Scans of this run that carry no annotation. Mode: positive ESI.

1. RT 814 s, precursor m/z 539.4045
strong (>30%): 151.0727 181.0583 307.2272 327.1313 367.2102 421.2267 436.2720 465.3804 477.3026 478.2669 479.2067 483.2661 494.3517 495.3231 497.3778 498.2844 520.3582 522.3698 537.3580
medium (5-30%): 283.1151 521.3470 523.2906

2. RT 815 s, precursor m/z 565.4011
strong (>30%): 181.0121 195.0392 317.2233 333.2446 447.2086
medium (5-30%): 169.0392 225.0546 238.7824 239.0387 253.1019 273.1635 275.1567 318.2203 335.3148 387.2463 403.3360 417.3095 433.2840 448.2099 461.2679 463.2586 561.3829

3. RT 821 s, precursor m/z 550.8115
strong (>30%): 294.2621
medium (5-30%): 282.3298 295.2350 300.2248 532.5135
weak (<5%): 252.2594 264.3230 270.2350 296.2275 301.2594 514.5034 533.2954 533.4879 534.4276

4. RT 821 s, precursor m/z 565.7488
strong (>30%): 387.2277 388.2716 419.2098
medium (5-30%): 180.9534 194.9642 247.0218 253.0635 298.2693 317.2130 341.1066 341.2863 374.8991 385.7417 434.3228 439.3560 448.2983 490.1589 500.4915 507.2423 508.2695 557.1793 563.9908

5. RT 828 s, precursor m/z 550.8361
strong (>30%): 294.2827
medium (5-30%): 282.2789 295.2757 296.2805 300.2247 507.3319 532.4310 533.5389
weak (<5%): 265.2367 283.1632 297.2596 298.2449 301.1959 313.1713 420.2806 505.1215 513.3013 514.3143 514.5338 515.4952 532.6068 534.3839

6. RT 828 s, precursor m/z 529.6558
strong (>30%): 251.0531 283.1629 286.0844 292.0842 308.9906 343.3030 367.3047 375.2094 415.2719 416.4292 442.2408 449.3969 473.3975 475.2092 482.2093 483.1476 493.5156 496.2102 510.1995 510.6102 512.0867 512.5626

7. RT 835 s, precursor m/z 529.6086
strong (>30%): 360.3187 361.3798 483.2568
medium (5-30%): 219.0893 388.2579 401.1463 411.2875 437.3940 452.4525 468.3377 473.2708 482.2235 484.1942 485.2410 492.4083 494.4114 496.1941 510.2230 511.3500 512.2352 512.4832 513.3796

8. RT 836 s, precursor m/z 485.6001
strong (>30%): 255.0802 256.1449 286.1744 313.2423 372.1422 466.3696 467.1339 467.3913 469.0835
medium (5-30%): 204.0882 228.0182 261.0782 295.2701 309.2055 314.2578 318.0224 327.1996 412.2578 442.1883 443.0939 449.1107 468.3210

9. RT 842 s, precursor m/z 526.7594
strong (>30%): 270.2924
medium (5-30%): 271.2526 282.2824 300.2600 301.2483 508.5323
weak (<5%): 490.5222 509.4084

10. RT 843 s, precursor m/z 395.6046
strong (>30%): 251.1791 269.1763 293.2428 307.1704 311.1669 377.0284 377.2789
medium (5-30%): 159.2055 201.0884 209.0392 227.1761 253.1109 270.2084 271.1451 283.2645 294.2441 297.2292 312.2229 325.2344 350.2314 376.2767 378.0891

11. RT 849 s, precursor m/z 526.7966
strong (>30%): 270.2432
medium (5-30%): 271.2638 282.3376 300.2661 490.3602 508.4923 509.3828
weak (<5%): 263.2881 283.2314 301.0196 301.3379 303.0843 327.1172 411.2387 413.3386 415.2456 454.2096 484.0762 507.3690 508.9322 510.2499 510.4242

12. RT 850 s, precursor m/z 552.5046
strong (>30%): 296.2816
medium (5-30%): 282.2789 297.2994 300.2762 477.3388 534.5173
weak (<5%): 264.3163 265.2611 283.1708 294.2386 298.3581 301.2781 311.1281 336.2997 379.1613 433.0930 478.2409 507.1484 513.3619 516.4861 535.4489 536.2601

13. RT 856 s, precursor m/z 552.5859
strong (>30%): 296.2705
medium (5-30%): 282.2188 295.2372 297.3287 298.3260 300.2427 477.4119 478.4024 534.4786 535.2612 536.2959
weak (<5%): 284.2515 285.2939 395.1192 425.2246 426.2126 479.2168 485.0287 513.2474 516.2959 533.3621 542.0543

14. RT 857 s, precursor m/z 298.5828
strong (>30%): 182.1159 194.2094 254.2957
medium (5-30%): 113.0216 171.0603 183.0844 213.1461 229.2092 233.1476 241.0932 245.0845 253.0547 254.9593 255.2399 256.1467 261.2719 279.3145 282.2716 283.2718
weak (<5%): 158.1119 164.0215 270.2395

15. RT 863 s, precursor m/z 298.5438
strong (>30%): 121.0825 145.0218 237.1156 254.2095 271.3032 279.2670
medium (5-30%): 107.1097 179.8964 253.2719 270.2089 282.1780

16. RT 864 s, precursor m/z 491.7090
strong (>30%): 377.1495 379.2711 433.2881 473.2416
medium (5-30%): 226.2874 259.1584 266.1665 374.2548 378.2302 380.3039 381.2004 419.2917 434.0311 434.2578 445.2676 447.3321 472.1487 472.3847 474.3542 475.3313 487.3565 488.3895

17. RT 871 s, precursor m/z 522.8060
strong (>30%): 270.2918 298.3171
medium (5-30%): 151.0050 195.0734 238.9771 253.1042 268.2949 271.3151 275.1348 315.3659 343.3391 355.0777 374.3283 396.3031 453.1155 461.2343 479.3466 504.3419 506.5847
weak (<5%): 406.3463 407.3296 480.1833

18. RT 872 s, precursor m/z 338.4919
strong (>30%): 303.2617 321.2783
medium (5-30%): 109.0025 111.0567 121.0076 135.0457 136.9804 153.0928 163.1095 205.1980 219.1503 222.0022 225.9906 237.2322 256.3147 265.2281 279.1897 282.2982 283.2719 296.3311 304.2112 322.2608

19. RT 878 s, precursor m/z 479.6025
strong (>30%): 197.0872 215.0500
medium (5-30%): 184.0970 187.0810 198.1586 277.0909 306.9752 353.1071 401.4233 421.3032 433.1671 435.2273 447.1805 461.3222 463.3455
weak (<5%): 150.1093 217.0976 280.2322 313.0791 438.4389 443.2455 452.3973

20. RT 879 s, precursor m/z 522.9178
strong (>30%): 270.3050 298.3306 505.3025
medium (5-30%): 195.1975 239.1143 271.3286 297.1303 333.1492 350.3030 351.1716 365.1716 461.2521 465.3496 475.2792 477.1917 479.3110 503.3459 504.1806 504.4251 506.3344 507.3630 519.3651

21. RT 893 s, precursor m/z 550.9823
strong (>30%): 298.2999
medium (5-30%): 296.3518 299.3358 410.2865 489.2028 505.4045 535.3618
weak (<5%): 298.7397 301.2722 343.2324 369.3279 419.2069 421.4058 425.1850 461.2607 467.1191 482.5696 505.1336 506.2560 532.2822 533.3278 534.4255

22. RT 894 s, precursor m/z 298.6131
strong (>30%): 161.1783 165.1150 241.0206 252.9593 296.2404
medium (5-30%): 229.1761 251.0791 278.1456 279.0824

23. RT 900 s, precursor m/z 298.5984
strong (>30%): 153.0524 237.1780 251.0847 254.0853
medium (5-30%): 240.1452 254.3134 261.1448 279.0844 280.0263 281.2719
weak (<5%): 256.3224

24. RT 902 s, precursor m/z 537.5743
strong (>30%): 255.0869
medium (5-30%): 197.0570 213.0708 256.1185 491.3242 497.2132
weak (<5%): 195.0630 223.1075 253.1080 285.1396 324.2580 420.2093 434.1930 437.2409 450.6779 476.2084 478.5173 492.4533 493.3517 495.0230 503.3047 518.8361

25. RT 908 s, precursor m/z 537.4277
strong (>30%): 255.1177
medium (5-30%): 195.0151 197.0468 226.9516 256.1426 355.2320 363.1029 401.3441 419.3042 433.1510 457.3012 475.3821 477.4018 480.2346 491.2367 492.3637 493.3149 497.3036 517.2901 519.3821 521.3262 535.2877

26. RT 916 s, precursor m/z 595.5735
strong (>30%): 313.1617
medium (5-30%): 255.1415 271.0814 314.1718
weak (<5%): 213.0910 256.0709 259.0531 272.1430 311.1652 315.1652 433.2023 448.2137 469.2508 481.3595 483.3735 485.3718 507.1164 552.2827 558.4280 566.5846 577.2513 578.3689

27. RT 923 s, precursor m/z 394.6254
strong (>30%): 134.0912 323.2226
medium (5-30%): 135.0988 282.1643 322.2173 324.2141
weak (<5%): 117.0197 118.0205 170.0594 210.0706 249.1157 252.1339 268.1952 283.1920 295.0185 308.2595 349.0513 378.1696

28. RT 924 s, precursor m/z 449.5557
strong (>30%): 200.0339
medium (5-30%): 141.0381 172.0811 201.0181 337.1606 380.1052 405.0952 431.3099
weak (<5%): 142.0008 149.1369 288.8558 289.9272 301.1471 302.0451 306.8278 313.0660 334.9822 378.1155 391.2208 403.1657 405.2872 430.2946

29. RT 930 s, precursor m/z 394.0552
strong (>30%): 268.1389
medium (5-30%): 199.0872 211.0737 251.1281 267.1560 269.1201 270.1808 291.1703 309.1640 335.2533
weak (<5%): 134.1421 209.1621 213.0571 225.1373 227.0709 252.1500 253.1929 283.1453 323.1783 336.2089 375.2239 377.2447

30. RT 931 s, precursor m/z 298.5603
strong (>30%): 186.1780 213.0845 243.0218 253.0533 254.1471 279.0218 281.1783
medium (5-30%): 211.1739 252.0198 270.1407

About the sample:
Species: Fungi
Mass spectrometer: amaZon X
Preparation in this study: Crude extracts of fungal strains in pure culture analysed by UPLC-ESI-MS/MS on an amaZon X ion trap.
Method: UPLC-ESI-MS/MS, amaZon X
Setting: root endosphere isolate
Material: crude extract of pure fungal culture
Title: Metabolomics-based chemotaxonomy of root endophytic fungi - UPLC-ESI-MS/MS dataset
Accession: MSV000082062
